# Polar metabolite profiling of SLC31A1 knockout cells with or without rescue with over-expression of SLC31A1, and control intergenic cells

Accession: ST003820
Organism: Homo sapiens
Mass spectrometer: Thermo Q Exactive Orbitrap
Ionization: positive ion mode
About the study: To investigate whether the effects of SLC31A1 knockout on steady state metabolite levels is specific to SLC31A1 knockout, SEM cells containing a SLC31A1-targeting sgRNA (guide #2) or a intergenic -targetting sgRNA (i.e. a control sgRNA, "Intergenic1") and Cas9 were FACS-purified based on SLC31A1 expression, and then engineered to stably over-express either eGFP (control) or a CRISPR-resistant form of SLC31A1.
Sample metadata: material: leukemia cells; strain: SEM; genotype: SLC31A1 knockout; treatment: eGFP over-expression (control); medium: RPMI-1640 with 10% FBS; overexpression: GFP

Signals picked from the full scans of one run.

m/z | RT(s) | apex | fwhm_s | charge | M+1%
757.089 | 616 | 9.6e5 | 14 | 1 | 27
212.043 | 616 | 5.8e5 | 11 | - | -
325.043 | 616 | 3.9e5 | 11 | - | -
577.090 | 616 | 3.9e5 | 11 | - | -
308.064 | 616 | 3.9e5 | 13 | - | -
105.110 | 616 | 2.9e5 | 22 | - | -
124.041 | 616 | 2.7e5 | 34 | - | -
200.164 | 616 | 2.5e5 | 446 | - | -
205.082 | 618 | 2.1e6 | 26 | 1 | 8
296.064 | 618 | 1.8e6 | 13 | - | -
405.010 | 618 | 1.0e6 | 13 | - | -
422.036 | 618 | 7.8e5 | 14 | - | -
132.077 | 618 | 3.8e5 | 27 | - | -
652.054 | 618 | 3.6e5 | 14 | - | -
167.068 | 618 | 3.4e5 | 14 | - | -
294.054 | 618 | 3.4e5 | 106 | - | -
126.055 | 618 | 3.0e5 | 24 | - | -
625.116 | 618 | 2.7e5 | 16 | - | -
315.059 | 618 | 2.7e5 | 13 | - | -
178.071 | 618 | 2.6e5 | 35 | - | -
228.196 | 620 | 1.7e6 | 453 | - | -
138.055 | 620 | 1.5e6 | 14 | - | -
630.071 | 620 | 1.2e6 | 13 | 1 | 23
114.066 | 620 | 8.3e5 | 16 | - | -
270.045 | 620 | 7.8e5 | 18 | - | -
166.078 | 620 | 5.3e5 | 13 | - | -
615.155 | 620 | 4.5e5 | 14 | 1 | 28
273.119 | 620 | 4.0e5 | 14 | - | -
146.092 | 620 | 3.8e5 | 37 | - | -
248.077 | 620 | 3.4e5 | 34 | - | -
324.059 | 621 | 7.1e5 | 14 | - | -
158.154 | 621 | 6.7e5 | 466 | - | -
118.079 | 621 | 4.2e5 | 43 | - | -
207.124 | 621 | 2.9e5 | 246 | - | -
167.045 | 621 | 2.7e5 | 14 | - | -
129.139 | 623 | 7.0e5 | 19 | - | -
204.098 | 623 | 3.7e5 | 14 | - | -
129.066 | 623 | 3.2e5 | 106 | - | -
305.145 | 623 | 2.9e5 | 13 | - | -
139.050 | 623 | 2.4e5 | 96 | - | -
156.077 | 624 | 3.1e6 | 42 | - | -
89.107 | 624 | 4.6e5 | 42 | - | -
260.053 | 624 | 3.8e5 | 13 | - | -
155.107 | 624 | 3.7e5 | 455 | - | -
166.079 | 624 | 3.3e5 | 16 | - | -
238.092 | 624 | 3.0e5 | 24 | - | -
222.051 | 626 | 5.6e5 | 11 | - | -
276.191 | 626 | 3.9e5 | 10 | - | -
289.103 | 626 | 2.6e5 | 24 | - | -
262.151 | 628 | 2.7e5 | 13 | - | -
255.009 | 628 | 2.6e5 | 11 | - | -
171.040 | 629 | 2.4e6 | 13 | 1 | 7
276.119 | 629 | 7.9e5 | 22 | - | -
255.065 | 629 | 4.0e5 | 13 | - | -
78.055 | 629 | 3.4e5 | 51 | - | -
213.048 | 629 | 2.6e5 | 16 | - | -
218.066 | 629 | 2.5e5 | 40 | - | -
191.066 | 631 | 1.5e6 | 18 | - | -
230.066 | 632 | 3.1e5 | 37 | - | -
214.180 | 632 | 2.5e5 | 445 | - | -
254.087 | 634 | 2.6e6 | 16 | 1 | 10
144.982 | 634 | 2.4e6 | 104 | - | -
224.076 | 634 | 1.7e6 | 29 | - | -
349.054 | 634 | 1.3e6 | 13 | 1 | 13
262.103 | 634 | 8.9e5 | 19 | - | -
235.092 | 634 | 8.2e5 | 21 | - | -
277.139 | 634 | 7.6e5 | 11 | - | -
137.046 | 634 | 7.6e5 | 14 | - | -
206.066 | 634 | 6.5e5 | 18 | - | -
232.140 | 634 | 6.1e5 | 14 | - | -
275.087 | 634 | 5.6e5 | 13 | - | -
209.003 | 634 | 5.3e5 | 16 | - | -
278.087 | 634 | 4.3e5 | 18 | - | -
192.087 | 634 | 3.9e5 | 30 | - | -
211.071 | 634 | 3.9e5 | 11 | - | -
112.039 | 634 | 3.5e5 | 58 | - | -
276.071 | 634 | 3.2e5 | 34 | - | -
215.066 | 634 | 3.1e5 | 54 | - | -
347.167 | 634 | 3.0e5 | 14 | - | -
210.061 | 634 | 3.0e5 | 14 | - | -
431.385 | 634 | 2.9e5 | 240 | - | -
232.045 | 634 | 2.8e5 | 11 | - | -
252.993 | 634 | 2.5e5 | 13 | - | -
277.103 | 634 | 2.5e5 | 13 | - | -
284.098 | 636 | 9.8e5 | 14 | - | -
155.081 | 636 | 8.8e5 | 22 | - | -
260.076 | 636 | 7.3e5 | 27 | - | -
187.071 | 636 | 6.2e5 | 14 | - | -
142.050 | 636 | 5.9e5 | 96 | - | -
231.011 | 636 | 5.0e5 | 10 | - | -
766.855 | 636 | 3.6e5 | 66 | - | -
172.108 | 636 | 2.9e5 | 21 | - | -
249.045 | 636 | 2.8e5 | 11 | - | -
394.012 | 636 | 2.6e5 | 8 | - | -
176.092 | 636 | 2.3e5 | 21 | - | -
164.008 | 639 | 7.0e5 | 11 | - | -
202.082 | 639 | 4.7e5 | 11 | - | -
171.149 | 639 | 4.5e5 | 232 | - | -
245.077 | 639 | 3.3e5 | 30 | - | -
220.004 | 639 | 3.1e5 | 11 | - | -
219.097 | 640 | 4.9e5 | 21 | - | -
221.077 | 642 | 1.2e6 | 16 | 1 | 8
204.050 | 642 | 5.2e5 | 14 | - | -
314.075 | 642 | 4.7e5 | 13 | - | -
158.092 | 642 | 3.5e5 | 26 | - | -
110.071 | 644 | 1.1e6 | 37 | - | -
338.076 | 644 | 7.5e5 | 16 | - | -
314.108 | 645 | 3.0e5 | 18 | - | -
243.026 | 645 | 2.3e5 | 11 | - | -
76.076 | 647 | 7.0e5 | 21 | - | -
218.125 | 647 | 6.0e5 | 13 | - | -
203.007 | 647 | 2.9e5 | 14 | - | -
501.030 | 649 | 6.9e5 | 21 | 1 | 29
236.076 | 649 | 5.0e5 | 30 | - | -
128.034 | 649 | 4.9e5 | 35 | - | -
830.675 | 649 | 4.6e5 | 38 | - | -
142.948 | 649 | 2.7e5 | 14 | - | -
199.035 | 649 | 2.5e5 | 14 | - | -
154.044 | 649 | 2.5e5 | 98 | - | -
183.040 | 649 | 2.3e5 | 24 | - | -
139.123 | 650 | 2.6e6 | 461 | 1 | 10
335.074 | 650 | 2.2e6 | 11 | 1 | 10
154.097 | 650 | 2.0e6 | 43 | 1 | 8
190.107 | 650 | 1.4e6 | 240 | - | -
75.100 | 650 | 4.9e5 | 460 | - | -
228.050 | 650 | 4.1e5 | 13 | - | -
357.056 | 650 | 3.8e5 | 10 | - | -
127.050 | 650 | 2.9e5 | 58 | - | -
96.081 | 650 | 2.9e5 | 460 | - | -
263.087 | 650 | 2.5e5 | 37 | - | -
167.081 | 650 | 2.3e5 | 78 | - | -
260.197 | 652 | 1.1e6 | 19 | 1 | 14
141.066 | 652 | 4.8e5 | 42 | - | -
86.060 | 652 | 4.5e5 | 186 | - | -
184.066 | 652 | 4.3e5 | 16 | - | -
767.008 | 652 | 4.0e5 | 13 | - | -
712.151 | 652 | 3.4e5 | 13 | - | -
234.061 | 652 | 2.6e5 | 18 | - | -
171.040 | 653 | 2.8e6 | 11 | 1 | 8
617.698 | 653 | 1.3e6 | 26 | - | -
231.061 | 653 | 1.1e6 | 11 | - | -
248.087 | 653 | 8.7e5 | 14 | - | -
290.146 | 653 | 5.0e5 | 11 | - | -
258.072 | 653 | 4.1e5 | 11 | - | -
280.066 | 653 | 3.8e5 | 10 | - | -
217.082 | 653 | 3.2e5 | 21 | - | -
988.315 | 653 | 3.1e5 | 27 | - | -
279.082 | 653 | 2.7e5 | 13 | - | -
988.114 | 653 | 2.6e5 | 24 | - | -
246.061 | 653 | 2.6e5 | 13 | - | -
712.365 | 653 | 2.6e5 | 19 | - | -
243.061 | 653 | 2.4e5 | 32 | - | -
824.431 | 653 | 2.4e5 | 29 | - | -
293.098 | 653 | 2.4e5 | 35 | - | -
617.823 | 655 | 3.1e6 | 30 | - | -
223.075 | 655 | 2.3e6 | 11 | - | -
823.763 | 655 | 1.4e6 | 27 | - | -
234.077 | 655 | 8.0e5 | 11 | - | -
824.097 | 655 | 7.1e5 | 27 | - | -
830.508 | 655 | 6.7e5 | 21 | - | -
203.052 | 655 | 6.3e5 | 8 | - | -
389.130 | 655 | 5.7e5 | 11 | - | -
766.546 | 655 | 5.2e5 | 32 | - | -
272.088 | 655 | 5.1e5 | 10 | - | -
391.102 | 655 | 4.2e5 | 6 | - | -
711.936 | 655 | 4.1e5 | 18 | - | -
125.000 | 655 | 4.0e5 | 13 | - | -
170.058 | 655 | 3.5e5 | 13 | - | -
273.072 | 655 | 3.3e5 | 11 | - | -
766.469 | 655 | 2.9e5 | 18 | - | -
386.146 | 655 | 2.8e5 | 6 | - | -
262.139 | 655 | 2.7e5 | 10 | - | -
746.098 | 655 | 2.6e5 | 14 | - | -
906.100 | 655 | 2.6e5 | 29 | - | -
261.121 | 655 | 2.5e5 | 11 | - | -
830.342 | 655 | 2.4e5 | 26 | - | -
705.797 | 656 | 1.5e6 | 27 | 1 | 36
201.051 | 656 | 1.3e6 | 27 | - | -
706.656 | 656 | 1.0e6 | 29 | - | -
205.155 | 656 | 8.3e5 | 13 | - | -
766.778 | 656 | 5.3e5 | 22 | - | -
187.035 | 656 | 5.3e5 | 10 | - | -
360.140 | 656 | 4.6e5 | 11 | - | -
304.161 | 656 | 4.1e5 | 10 | - | -
830.424 | 656 | 3.8e5 | 45 | 3 | 116
725.926 | 656 | 3.4e5 | 10 | - | -
244.067 | 656 | 2.8e5 | 14 | - | -
619.948 | 656 | 2.4e5 | 32 | - | -
710.036 | 658 | 2.5e6 | 11 | 1 | 27
627.949 | 658 | 1.5e6 | 16 | 1 | 25
238.056 | 658 | 1.3e6 | 11 | - | -
618.450 | 658 | 1.2e6 | 27 | - | -
324.059 | 658 | 9.1e5 | 14 | - | -
823.262 | 658 | 4.1e5 | 27 | - | -
229.045 | 658 | 3.5e5 | 30 | - | -
830.257 | 658 | 2.7e5 | 24 | - | -
618.199 | 660 | 3.0e6 | 32 | - | -
618.325 | 660 | 1.8e6 | 32 | - | -
823.596 | 660 | 1.6e6 | 21 | 3 | 86
447.068 | 660 | 1.4e6 | 13 | 1 | 13
823.429 | 660 | 1.2e6 | 26 | 2 | 111
618.575 | 660 | 5.4e5 | 22 | - | -
766.700 | 660 | 5.1e5 | 34 | - | -
192.050 | 660 | 4.2e5 | 22 | - | -
348.070 | 660 | 3.8e5 | 30 | - | -
242.077 | 660 | 3.4e5 | 30 | - | -
618.700 | 660 | 2.9e5 | 21 | - | -
905.918 | 661 | 3.1e5 | 14 | - | -
706.943 | 661 | 2.9e5 | 24 | - | -
553.061 | 661 | 2.2e5 | 14 | - | -
273.037 | 663 | 8.7e5 | 16 | - | -
830.592 | 663 | 6.9e5 | 16 | - | -
618.824 | 663 | 2.3e5 | 21 | - | -
193.134 | 663 | 2.3e5 | 449 | - | -
706.513 | 664 | 1.9e6 | 27 | - | -
546.999 | 664 | 1.7e6 | 13 | 1 | 27
551.953 | 664 | 1.1e6 | 14 | 1 | 26
194.085 | 664 | 9.1e5 | 53 | - | -
567.970 | 664 | 5.7e5 | 16 | - | -
346.124 | 664 | 5.3e5 | 16 | - | -
708.511 | 664 | 4.1e5 | 13 | - | -
720.081 | 664 | 3.7e5 | 14 | - | -
525.030 | 664 | 3.7e5 | 14 | - | -
830.842 | 664 | 3.3e5 | 53 | - | -
563.923 | 664 | 3.2e5 | 18 | - | -
534.000 | 664 | 2.8e5 | 13 | - | -
611.977 | 664 | 2.7e5 | 13 | - | -
139.018 | 664 | 2.6e5 | 16 | - | -
720.367 | 664 | 2.5e5 | 16 | - | -
560.925 | 664 | 2.3e5 | 11 | - | -
824.264 | 666 | 5.0e5 | 22 | - | -
766.623 | 666 | 4.1e5 | 37 | - | -
308.098 | 666 | 2.9e5 | 18 | - | -
164.128 | 666 | 2.4e5 | 32 | - | -
84.044 | 669 | 2.0e6 | 6 | - | -
505.070 | 669 | 1.6e6 | 6 | - | -
131.118 | 669 | 6.6e5 | 6 | - | -
184.080 | 669 | 6.5e5 | 5 | - | -
737.995 | 669 | 5.4e5 | 11 | 1 | 34
173.056 | 669 | 4.7e5 | 6 | - | -
281.099 | 669 | 4.1e5 | 30 | - | -
189.087 | 669 | 3.8e5 | 13 | - | -
101.071 | 669 | 3.4e5 | 69 | - | -
708.368 | 669 | 2.8e5 | 19 | - | -
240.142 | 669 | 2.4e5 | 268 | - | -
288.083 | 669 | 2.2e5 | 27 | - | -
584.089 | 671 | 1.8e6 | 14 | 1 | 16
233.077 | 671 | 3.5e5 | 16 | - | -
217.045 | 671 | 2.8e5 | 10 | - | -
711.865 | 671 | 2.6e5 | 11 | - | -
567.063 | 671 | 2.3e5 | 8 | - | -
905.826 | 671 | 2.3e5 | 41 | - | -
210.061 | 672 | 1.7e6 | 10 | - | -
589.045 | 672 | 5.6e5 | 13 | - | -
261.072 | 672 | 4.8e5 | 30 | - | -
319.064 | 672 | 4.6e5 | 13 | - | -
766.931 | 672 | 4.0e5 | 32 | - | -
259.056 | 672 | 2.8e5 | 14 | - | -
305.061 | 672 | 2.3e5 | 10 | - | -
236.076 | 674 | 8.6e5 | 13 | - | -
176.038 | 674 | 4.7e5 | 11 | - | -
426.992 | 674 | 3.6e5 | 14 | - | -
231.011 | 674 | 2.3e5 | 10 | - | -
231.061 | 676 | 9.2e5 | 13 | - | -
252.993 | 676 | 7.3e5 | 34 | - | -
206.066 | 676 | 7.1e5 | 14 | - | -
366.096 | 676 | 5.5e5 | 10 | - | -
266.088 | 676 | 4.8e5 | 49 | - | -
398.069 | 676 | 4.6e5 | 13 | - | -
369.100 | 676 | 3.3e5 | 10 | - | -
184.108 | 676 | 3.1e5 | 75 | - | -
223.046 | 676 | 2.4e5 | 10 | - | -
175.144 | 677 | 1.5e6 | 14 | 1 | 9
191.066 | 677 | 8.3e5 | 13 | - | -
319.114 | 677 | 7.7e5 | 13 | - | -
140.143 | 677 | 2.4e5 | 69 | - | -
744.083 | 679 | 7.5e5 | 14 | 1 | 30
308.064 | 679 | 2.6e5 | 16 | - | -
364.065 | 680 | 1.0e6 | 13 | 1 | 15
303.047 | 680 | 9.8e5 | 18 | - | -
137.059 | 680 | 4.6e5 | 51 | - | -
829.092 | 680 | 4.1e5 | 22 | - | -
710.793 | 682 | 4.0e5 | 22 | - | -
217.129 | 682 | 3.1e5 | 43 | - | -
172.060 | 682 | 2.3e5 | 22 | - | -
159.040 | 684 | 2.2e6 | 11 | - | -
830.924 | 684 | 3.2e5 | 19 | - | -
74.024 | 684 | 2.6e5 | 10 | - | -
343.054 | 685 | 2.2e6 | 11 | 1 | 13
621.445 | 685 | 1.8e6 | 38 | - | -
88.039 | 685 | 1.1e6 | 13 | - | -
621.068 | 685 | 7.6e5 | 24 | - | -
993.908 | 685 | 7.5e5 | 30 | - | -
116.034 | 685 | 7.4e5 | 11 | - | -
215.006 | 685 | 5.8e5 | 13 | - | -
144.102 | 685 | 5.8e5 | 53 | - | -
287.087 | 685 | 4.7e5 | 11 | - | -
994.108 | 685 | 3.9e5 | 29 | - | -
631.171 | 685 | 3.8e5 | 8 | - | -
222.108 | 685 | 2.6e5 | 13 | - | -
131.045 | 685 | 2.6e5 | 14 | - | -
247.056 | 685 | 2.6e5 | 19 | - | -
158.045 | 685 | 2.4e5 | 16 | - | -
78.881 | 685 | 2.3e5 | 30 | - | -
375.076 | 685 | 2.3e5 | 8 | - | -
709.649 | 687 | 2.4e6 | 29 | 1 | 37
710.508 | 687 | 2.0e6 | 32 | - | -
827.756 | 687 | 1.9e6 | 27 | 1 | 78
621.319 | 687 | 1.7e6 | 30 | 2 | 38
621.194 | 687 | 1.5e6 | 24 | - | -
621.570 | 687 | 1.5e6 | 27 | - | -
427.095 | 687 | 9.6e5 | 13 | 1 | 16
161.128 | 687 | 7.4e5 | 53 | - | -
993.306 | 687 | 6.8e5 | 32 | 1 | 39
375.115 | 687 | 6.3e5 | 11 | - | -
221.014 | 687 | 5.1e5 | 13 | - | -
156.027 | 687 | 4.6e5 | 13 | - | -
90.091 | 687 | 3.7e5 | 56 | - | -
434.106 | 687 | 2.7e5 | 11 | - | -
78.897 | 687 | 2.4e5 | 29 | - | -
484.277 | 688 | 1.7e6 | 18 | 1 | 26
431.102 | 688 | 1.7e6 | 13 | 1 | 13
993.707 | 688 | 8.1e5 | 35 | - | -
169.133 | 688 | 2.6e5 | 450 | - | -
831.754 | 688 | 2.5e5 | 27 | 3 | 115
177.102 | 690 | 3.2e5 | 39 | - | -
404.025 | 692 | 1.0e6 | 14 | 1 | 13
993.507 | 692 | 8.4e5 | 38 | - | -
621.946 | 692 | 2.5e5 | 30 | - | -
181.008 | 693 | 4.6e5 | 37 | - | -
993.106 | 693 | 3.5e5 | 19 | - | -
829.257 | 693 | 3.1e5 | 22 | 3 | 91
831.587 | 693 | 2.4e5 | 29 | - | -
160.076 | 695 | 1.6e6 | 40 | 1 | 13
621.695 | 695 | 9.0e5 | 32 | - | -
712.220 | 695 | 5.1e5 | 13 | - | -
229.045 | 695 | 4.7e5 | 13 | - | -
290.146 | 696 | 7.5e5 | 14 | - | -
137.046 | 696 | 2.4e5 | 84 | - | -
238.056 | 698 | 5.7e5 | 13 | - | -
712.507 | 698 | 2.6e5 | 37 | - | -
260.040 | 700 | 5.1e5 | 26 | - | -
127.061 | 700 | 2.6e5 | 113 | - | -
170.092 | 703 | 8.5e5 | 82 | - | -
146.165 | 704 | 2.2e6 | 27 | 1 | 8
129.139 | 704 | 3.3e5 | 29 | - | -
205.155 | 706 | 5.0e5 | 14 | - | -
191.139 | 706 | 4.4e5 | 24 | - | -
343.085 | 706 | 2.6e5 | 13 | - | -
344.109 | 711 | 7.7e5 | 14 | 1 | 13
712.077 | 711 | 3.7e5 | 26 | - | -
238.038 | 713 | 1.4e6 | 10 | 1 | 6
274.067 | 713 | 5.6e5 | 10 | - | -
216.050 | 713 | 4.5e5 | 11 | - | -
186.040 | 713 | 2.3e5 | 26 | - | -
454.097 | 714 | 6.7e5 | 14 | 1 | 13
268.066 | 714 | 5.6e5 | 13 | - | -
270.059 | 714 | 4.9e5 | 10 | - | -
712.363 | 714 | 4.6e5 | 47 | - | -
144.987 | 714 | 3.7e5 | 13 | - | -
669.079 | 714 | 2.5e5 | 16 | - | -
248.076 | 716 | 2.4e6 | 13 | 1 | 10
619.167 | 716 | 1.3e6 | 13 | 1 | 19
616.163 | 716 | 1.3e6 | 13 | 1 | 25
505.070 | 716 | 8.9e5 | 6 | - | -
635.142 | 716 | 6.4e5 | 11 | 1 | 23
268.104 | 716 | 4.2e5 | 171 | - | -
293.134 | 716 | 3.9e5 | 13 | - | -
131.053 | 716 | 3.4e5 | 6 | - | -
230.066 | 716 | 3.2e5 | 14 | - | -
277.103 | 717 | 1.3e6 | 13 | - | -
278.087 | 717 | 1.1e6 | 13 | 1 | 12
352.054 | 717 | 7.5e5 | 16 | - | -
238.056 | 717 | 4.9e5 | 14 | - | -
259.092 | 717 | 4.4e5 | 13 | - | -
590.090 | 717 | 3.2e5 | 14 | - | -
289.067 | 717 | 2.3e5 | 21 | - | -
307.084 | 719 | 6.0e5 | 11 | 2 | 22
308.091 | 719 | 3.9e5 | 16 | - | -
123.040 | 721 | 2.8e6 | 16 | 1 | 10
164.067 | 721 | 1.7e6 | 19 | 1 | 10
195.025 | 721 | 1.3e6 | 13 | 1 | 10
322.077 | 721 | 1.1e6 | 13 | - | -
217.045 | 721 | 1.0e6 | 11 | - | -
156.991 | 721 | 4.3e5 | 14 | - | -
141.051 | 721 | 3.9e5 | 21 | - | -
124.041 | 721 | 3.7e5 | 14 | - | -
228.975 | 721 | 3.5e5 | 11 | - | -
236.051 | 721 | 3.3e5 | 10 | - | -
284.197 | 722 | 7.8e5 | 143 | - | -
82.014 | 722 | 2.5e5 | 13 | - | -
686.973 | 722 | 2.3e5 | 13 | - | -
239.139 | 724 | 1.6e6 | 452 | - | -
340.028 | 724 | 4.4e5 | 11 | - | -
187.225 | 724 | 3.7e5 | 466 | - | -
263.087 | 725 | 2.6e6 | 14 | 1 | 11
245.077 | 725 | 1.2e6 | 13 | 1 | 11
524.956 | 725 | 6.2e5 | 14 | - | -
261.072 | 725 | 2.9e5 | 13 | - | -
506.944 | 727 | 2.8e6 | 14 | 1 | 26
